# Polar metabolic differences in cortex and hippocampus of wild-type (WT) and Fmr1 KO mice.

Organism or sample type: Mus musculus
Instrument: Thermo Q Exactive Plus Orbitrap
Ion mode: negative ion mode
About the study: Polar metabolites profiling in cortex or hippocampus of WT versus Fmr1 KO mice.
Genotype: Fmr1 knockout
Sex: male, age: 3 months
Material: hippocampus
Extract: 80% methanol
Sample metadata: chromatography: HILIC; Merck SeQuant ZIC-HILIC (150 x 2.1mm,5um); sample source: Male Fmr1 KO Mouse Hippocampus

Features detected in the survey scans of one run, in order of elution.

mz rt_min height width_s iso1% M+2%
137.071 5.99 3.6e4 16 - -
379.100 5.99 3.5e4 13 - -
268.059 5.99 3.2e4 23 - -
188.075 6.02 2.1e5 23 - -
89.020 6.02 6.4e4 10 - -
96.008 6.02 4.6e4 74 - -
127.050 6.04 1.1e5 20 - -
209.054 6.04 4.5e4 16 - -
143.082 6.04 3.8e4 22 - -
155.082 6.07 1.2e5 20 - -
95.979 6.07 1.1e5 42 - -
136.039 6.07 8.2e4 20 - -
84.044 6.07 3.9e4 26 - -
104.034 6.07 3.8e4 17 - -
174.954 6.07 3.5e4 16 - -
265.057 6.07 3.4e4 12 - -
144.029 6.09 2.0e5 17 - -
338.073 6.09 1.1e5 16 - -
177.033 6.09 7.6e4 25 - -
140.985 6.09 7.2e4 16 - -
203.067 6.09 7.0e4 27 - -
320.062 6.09 5.3e4 19 8 -
192.033 6.09 4.9e4 23 - -
143.107 6.11 2.6e5 13 - -
74.023 6.11 1.6e5 29 - -
116.034 6.11 1.5e5 17 - -
126.018 6.11 1.3e5 20 - -
189.087 6.11 3.5e4 33 - -
336.057 6.14 3.5e4 15 - -
74.992 6.16 5.3e4 35 - -
213.143 6.16 3.4e4 26 - -
148.062 6.19 6.8e4 23 - -
131.035 6.21 1.9e5 6 - -
118.040 6.21 1.4e5 7 - -
110.035 6.21 1.4e5 19 - -
264.060 6.21 1.2e5 20 13 -
173.046 6.21 6.0e4 7 - -
172.062 6.21 5.9e4 6 - -
160.051 6.21 5.0e4 10 - -
138.066 6.21 4.4e4 10 - -
213.089 6.21 4.3e4 7 - -
89.026 6.21 3.7e4 10 - -
108.055 6.21 3.7e4 7 - -
135.055 6.21 3.3e4 6 - -
130.040 6.23 1.7e5 9 - -
157.051 6.23 1.7e5 7 - -
148.051 6.23 1.5e5 9 - -
377.049 6.23 1.4e5 29 - -
122.035 6.23 1.2e5 10 - -
186.078 6.23 1.2e5 7 - -
78.958 6.23 1.0e5 42 - -
89.025 6.23 1.0e5 4 - -
124.985 6.23 9.7e4 6 - -
144.056 6.23 8.7e4 9 - -
124.050 6.23 8.5e4 10 - -
175.062 6.23 8.3e4 7 - -
216.088 6.23 6.0e4 6 - -
202.073 6.23 5.7e4 6 - -
116.024 6.23 5.6e4 7 - -
133.040 6.23 5.5e4 7 - -
210.078 6.23 5.5e4 7 - -
187.062 6.23 5.5e4 7 - -
110.984 6.23 5.0e4 26 - -
152.046 6.23 4.5e4 17 - -
336.079 6.23 4.4e4 16 - -
212.093 6.23 4.0e4 7 - -
156.056 6.23 3.9e4 6 - -
191.093 6.23 3.5e4 7 - -
183.067 6.23 3.5e4 7 - -
253.084 6.23 3.2e4 4 - -
164.046 6.23 3.2e4 6 - -
88.039 6.26 2.8e5 38 - -
143.107 6.26 2.7e5 6 - -
121.040 6.26 2.0e5 71 12 -
146.081 6.26 1.2e5 12 - -
333.003 6.26 4.4e4 14 - -
304.053 6.26 4.4e4 17 - -
187.025 6.26 4.1e4 23 - -
99.019 6.26 3.6e4 10 - -
125.990 6.28 1.4e5 19 - -
126.904 6.28 1.0e5 25 - -
106.980 6.31 3.2e5 20 - -
272.972 6.31 1.8e5 12 3 10
376.934 6.31 1.4e5 18 - -
315.003 6.31 7.5e4 17 15 -
207.003 6.31 7.3e4 23 - -
298.957 6.31 7.2e4 22 - -
146.972 6.31 6.6e4 20 - -
317.018 6.31 2.2e5 20 - -
121.028 6.33 2.9e5 25 - -
143.107 6.33 2.7e5 16 - -
350.109 6.33 1.2e5 33 - -
348.097 6.33 7.7e4 14 14 -
346.081 6.33 6.8e4 19 - -
158.045 6.33 5.5e4 26 - -
222.098 6.35 2.6e5 29 - -
95.979 6.35 1.4e5 48 - -
162.066 6.35 6.0e4 12 - -
144.957 6.35 5.5e4 20 - -
369.061 6.35 5.5e4 15 - -
146.071 6.35 4.6e4 10 - -
476.108 6.35 3.2e4 16 - -
131.035 6.38 1.2e5 10 - -
172.062 6.38 4.6e4 10 - -
210.078 6.38 4.5e4 10 - -
187.061 6.38 4.3e4 9 - -
89.020 6.38 4.3e4 12 - -
124.998 6.38 4.0e4 15 - -
135.055 6.38 3.5e4 6 - -
84.008 6.38 3.5e4 51 - -
201.077 6.38 3.3e4 23 - -
155.045 6.40 2.5e5 28 - -
109.039 6.40 2.4e5 15 - -
153.029 6.40 9.8e4 13 - -
223.028 6.40 4.6e4 23 - -
146.081 6.43 1.9e5 16 - -
90.008 6.43 1.5e5 137 - -
124.986 6.43 8.1e4 15 - -
127.075 6.43 6.5e4 61 - -
137.060 6.43 3.9e4 103 - -
115.075 6.45 2.9e5 191 - -
277.025 6.45 8.8e4 13 - -
244.065 6.45 7.6e4 17 - -
77.968 6.45 7.3e4 117 - -
78.965 6.45 5.3e4 127 - -
220.178 6.45 4.1e4 62 - -
113.023 6.45 3.4e4 35 - -
153.029 6.48 1.2e5 15 - -
117.018 6.50 1.3e5 123 - -
162.959 6.50 4.5e4 13 - -
784.151 6.52 1.8e5 32 38 -
85.028 6.52 1.8e5 39 - -
233.078 6.52 6.0e4 13 - -
143.045 6.52 5.2e4 16 - -
128.071 6.52 4.6e4 19 - -
204.913 6.52 4.0e4 36 - -
250.072 6.52 3.7e4 15 9 -
125.096 6.52 3.2e4 43 - -
114.055 6.55 1.7e5 10 - -
455.098 6.55 7.3e4 30 - -
190.072 6.55 5.6e4 22 - -
391.572 6.55 5.2e4 32 51 -
195.044 6.57 9.3e4 48 - -
194.939 6.57 7.1e4 38 - -
256.059 6.57 4.5e4 30 - -
194.905 6.60 6.3e4 45 - -
188.939 6.60 5.7e4 35 - -
162.957 6.60 4.6e4 62 - -
139.006 6.60 3.6e4 46 - -
174.977 6.60 3.3e4 17 - -
142.997 6.62 2.2e5 16 - -
159.029 6.62 1.8e5 17 - -
147.029 6.62 1.4e5 19 - -
213.000 6.62 5.6e4 19 - -
360.087 6.62 5.3e4 20 22 -
325.042 6.62 5.2e4 13 - -
208.934 6.62 3.2e4 46 - -
108.019 6.65 1.8e5 26 - -
117.018 6.67 1.5e5 22 - -
152.022 6.67 1.2e5 20 - -
228.932 6.67 4.2e4 22 - -
308.099 6.67 3.2e4 29 13 -
456.101 6.72 4.3e4 15 - -
257.925 6.72 3.2e4 26 - -
131.035 6.77 9.0e4 6 - -
258.921 6.77 7.8e4 104 - -
130.022 6.77 7.0e4 61 - -
345.023 6.77 6.1e4 19 - -
150.041 6.77 5.5e4 23 - -
121.028 6.79 2.9e5 22 - -
304.066 6.79 1.5e5 17 - -
122.966 6.79 5.0e4 71 - -
565.177 6.79 3.9e4 16 - -
344.059 6.79 3.7e4 19 13 -
101.023 6.81 1.3e5 61 - -
165.076 6.81 1.3e5 17 - -
294.993 6.81 7.9e4 32 - -
115.058 6.81 6.8e4 20 - -
192.087 6.81 6.4e4 23 - -
173.957 6.84 9.0e4 64 - -
131.035 6.84 8.2e4 7 - -
198.954 6.84 6.5e4 123 - -
196.074 6.84 4.5e4 26 - -
251.101 6.84 3.6e4 13 - -
292.892 6.84 3.5e4 40 - -
170.081 6.84 3.5e4 32 - -
109.039 6.86 2.6e5 13 - -
145.051 6.86 1.4e5 6 - -
187.108 6.86 7.4e4 19 - -
110.035 6.86 4.7e4 4 - -
186.078 6.86 4.6e4 13 - -
175.062 6.86 4.0e4 12 - -
99.007 6.89 1.7e5 36 - -
74.992 6.89 6.6e4 42 - -
155.946 6.89 5.6e4 56 - -
372.971 6.89 5.6e4 30 - -
216.088 6.89 3.9e4 35 - -
219.098 6.89 3.4e4 27 - -
283.081 6.89 3.3e4 23 - -
105.018 6.91 1.2e5 9 - -
168.077 6.91 1.1e5 16 - -
485.141 6.91 5.5e4 13 - -
152.001 6.91 3.8e4 20 - -
317.112 6.91 3.2e4 13 - -
174.954 6.93 5.7e4 72 - -
124.039 6.93 3.7e4 41 - -
85.028 6.96 2.2e5 61 - -
163.039 6.96 9.3e4 20 - -
122.975 6.96 7.4e4 85 - -
140.071 6.96 6.0e4 111 - -
336.899 6.96 5.5e4 45 - -
145.061 6.96 4.7e4 32 - -
100.984 6.96 4.7e4 107 - -
138.019 6.96 4.3e4 139 - -
308.013 6.96 3.8e4 18 - -
156.943 6.96 3.7e4 79 - -
140.985 6.96 3.5e4 26 - -
233.924 6.96 3.4e4 21 - -
147.029 6.98 2.7e5 50 - -
232.924 6.98 1.8e5 38 - -
149.044 6.98 1.3e5 19 - -
96.976 6.98 1.1e5 150 - -
421.079 6.98 4.3e4 13 19 -
258.015 6.98 3.3e4 15 - -
429.151 6.99 5.0e4 64 25 -
355.033 6.99 4.5e4 14 14 -
225.055 7.01 9.3e4 29 - -
242.041 7.01 8.6e4 19 - -
399.097 7.01 7.8e4 13 21 -
405.105 7.01 7.3e4 13 21 -
218.022 7.01 7.0e4 19 - -
401.157 7.01 6.2e4 19 - -
372.225 7.01 6.1e4 19 - -
226.039 7.01 3.3e4 16 - -
354.083 7.01 7.8e4 17 20 -
302.055 7.01 5.3e4 16 - -
372.094 7.03 4.6e4 16 - -
138.022 7.03 4.5e4 16 - -
203.051 7.03 4.3e4 20 - -
259.130 7.03 3.5e4 23 - -
544.229 7.03 3.4e4 12 - -
351.074 7.03 3.2e4 16 - -
212.023 7.05 2.7e5 14 - -
105.018 7.05 2.0e5 13 - -
99.007 7.05 2.0e5 36 - -
145.051 7.05 1.7e5 6 - -
130.040 7.05 1.0e5 6 - -
391.155 7.05 9.9e4 17 16 -
166.017 7.05 9.8e4 29 - -
118.040 7.05 8.6e4 14 - -
122.035 7.05 8.6e4 4 - -
133.051 7.05 6.8e4 13 - -
119.049 7.05 5.4e4 14 - -
300.039 7.05 5.3e4 29 - -
333.012 7.05 5.3e4 16 9 -
162.066 7.05 5.1e4 4 - -
141.066 7.05 4.7e4 22 - -
175.062 7.05 4.7e4 6 - -
216.098 7.05 4.3e4 16 - -
201.077 7.05 4.3e4 38 - -
172.062 7.05 3.8e4 4 - -
220.046 7.05 3.7e4 9 - -
89.020 7.05 3.6e4 9 - -
93.008 7.05 3.6e4 12 - -
403.556 7.06 1.2e5 35 29 -
117.018 7.08 1.6e5 20 - -
196.028 7.08 1.5e5 33 - -
808.120 7.08 6.7e4 39 - -
254.698 7.08 3.9e4 20 - -
124.006 7.08 3.7e4 40 - -
363.154 7.08 4.6e4 14 17 10
341.172 7.10 1.7e5 14 21 -
304.080 7.10 4.9e4 16 - -
347.026 7.10 4.5e4 54 - -
348.087 7.13 1.5e5 24 19 -
159.076 7.13 9.5e4 19 - -
326.062 7.13 3.8e4 13 - -
283.069 7.15 1.0e5 16 - -
189.040 7.15 9.5e4 16 - -
295.084 7.15 4.3e4 16 - -
171.077 7.15 4.0e4 19 - -
132.065 7.15 3.6e4 23 - -
121.028 7.17 3.0e5 14 - -
236.004 7.17 7.0e4 50 - -
175.072 7.17 6.6e4 26 - -
121.051 7.20 8.6e4 16 - -
157.051 7.20 7.9e4 16 - -
378.105 7.20 7.0e4 24 - -
141.016 7.20 5.5e4 23 - -
186.078 7.20 5.2e4 16 - -
144.056 7.20 4.8e4 9 - -
122.035 7.20 4.3e4 9 - -
187.061 7.20 3.7e4 32 - -
96.984 7.20 3.7e4 64 - -
146.071 7.20 3.2e4 9 - -
160.051 7.20 3.2e4 11 - -
182.996 7.22 1.1e5 33 - -
158.118 7.22 6.8e4 16 - -
195.074 7.22 4.5e4 13 - -
144.066 7.22 3.2e4 14 - -
225.038 7.23 6.0e4 13 - -
143.107 7.25 2.6e5 9 - -
222.098 7.25 2.3e5 19 - -
73.028 7.25 1.3e5 35 - -
174.096 7.25 6.6e4 19 - -
244.130 7.25 4.9e4 18 - -
135.023 7.25 3.5e4 9 - -
116.070 7.27 3.1e5 12 - -
95.979 7.27 1.5e5 117 - -
205.082 7.27 6.3e4 20 - -
160.097 7.27 5.8e4 16 - -
132.029 7.27 4.9e4 22 - -
262.130 7.27 4.8e4 13 - -
347.110 7.27 3.6e4 12 11 -
167.012 7.29 6.0e4 16 - -
193.071 7.29 4.6e4 17 - -
241.094 7.29 4.0e4 14 - -
103.998 7.29 3.7e4 152 - -
733.186 7.29 3.6e4 16 - -
135.034 7.29 3.2e4 7 - -
145.051 7.32 1.3e5 16 - -
131.035 7.32 9.9e4 4 - -
164.038 7.32 7.4e4 19 - -
144.102 7.32 4.9e4 17 - -
175.061 7.32 4.5e4 16 - -
175.115 7.32 4.0e4 146 - -
755.168 7.34 4.0e4 16 - -
199.133 7.34 3.5e4 59 - -
327.057 7.35 2.3e5 16 - -
75.007 7.37 2.1e5 14 - -
107.043 7.37 3.9e4 17 - -
245.114 7.39 8.9e4 29 - -
305.081 7.39 7.1e4 20 14 -
279.053 7.39 5.3e4 13 - -
239.003 7.44 2.6e5 17 - -
134.046 7.44 2.6e5 33 - -
316.981 7.44 1.4e5 14 15 8
334.992 7.44 9.9e4 14 - -
238.007 7.44 7.9e4 13 - -
361.007 7.44 4.3e4 20 - -
315.985 7.44 4.0e4 14 - -
394.958 7.44 3.2e4 14 - -
437.026 7.44 1.5e5 25 - -
170.996 7.46 1.8e5 90 - -
323.079 7.46 8.7e4 14 13 -
610.036 7.46 4.4e4 18 - -
89.020 7.46 4.3e4 16 - -
162.066 7.46 3.2e4 9 - -
594.063 7.47 3.2e5 19 18 -
285.536 7.49 1.8e5 19 21 -
305.045 7.49 9.3e4 20 - -
74.992 7.49 8.6e4 23 - -
616.046 7.49 7.6e4 16 - -
122.035 7.49 7.3e4 7 - -
133.051 7.49 6.8e4 16 - -
113.023 7.49 4.8e4 48 - -
122.966 7.49 4.2e4 30 - -
243.062 7.49 4.1e4 16 - -
95.024 7.49 3.8e4 17 - -
124.050 7.49 3.6e4 9 - -
135.044 7.49 3.5e4 39 - -
137.986 7.49 3.3e4 20 - -
78.958 7.51 2.2e5 4 - -
267.025 7.51 7.4e4 14 - -
372.971 7.51 5.2e4 23 - -
496.986 7.51 3.3e4 15 - -
435.055 7.51 4.6e4 12 13 -
116.070 7.53 2.4e5 7 - -
152.995 7.53 1.6e5 16 - -
413.071 7.54 4.5e4 12 13 -
90.970 7.56 1.1e5 97 - -
178.071 7.56 3.5e4 16 - -
189.003 7.58 2.3e5 25 - -
121.028 7.61 3.0e5 45 10 -
276.979 7.61 1.1e5 16 - -
211.039 7.61 8.3e4 22 - -
320.092 7.61 8.0e4 19 18 -
133.013 7.61 6.2e4 17 - -
354.956 7.61 4.5e4 17 - -
154.017 7.61 4.3e4 15 - -
133.991 7.61 3.6e4 116 - -
131.070 7.61 3.2e4 20 - -
307.067 7.61 2.4e5 13 - -
166.974 7.63 2.7e5 17 - -
239.115 7.63 2.1e5 14 15 -
252.066 7.63 1.8e5 23 10 6
348.087 7.63 1.7e5 28 - -
265.148 7.63 9.7e4 28 - -
376.136 7.63 8.0e4 16 - -
391.028 7.63 5.2e4 13 - -
299.038 7.63 5.2e4 22 - -
373.018 7.63 4.1e4 13 - -
258.968 7.63 3.7e4 16 - -
168.024 7.63 3.3e4 15 - -
145.061 7.63 3.3e4 19 - -
253.093 7.66 1.6e5 15 13 -
145.051 7.66 1.2e5 4 - -
122.035 7.66 8.1e4 6 - -
110.974 7.66 7.0e4 22 - -
161.008 7.66 6.1e4 40 - -
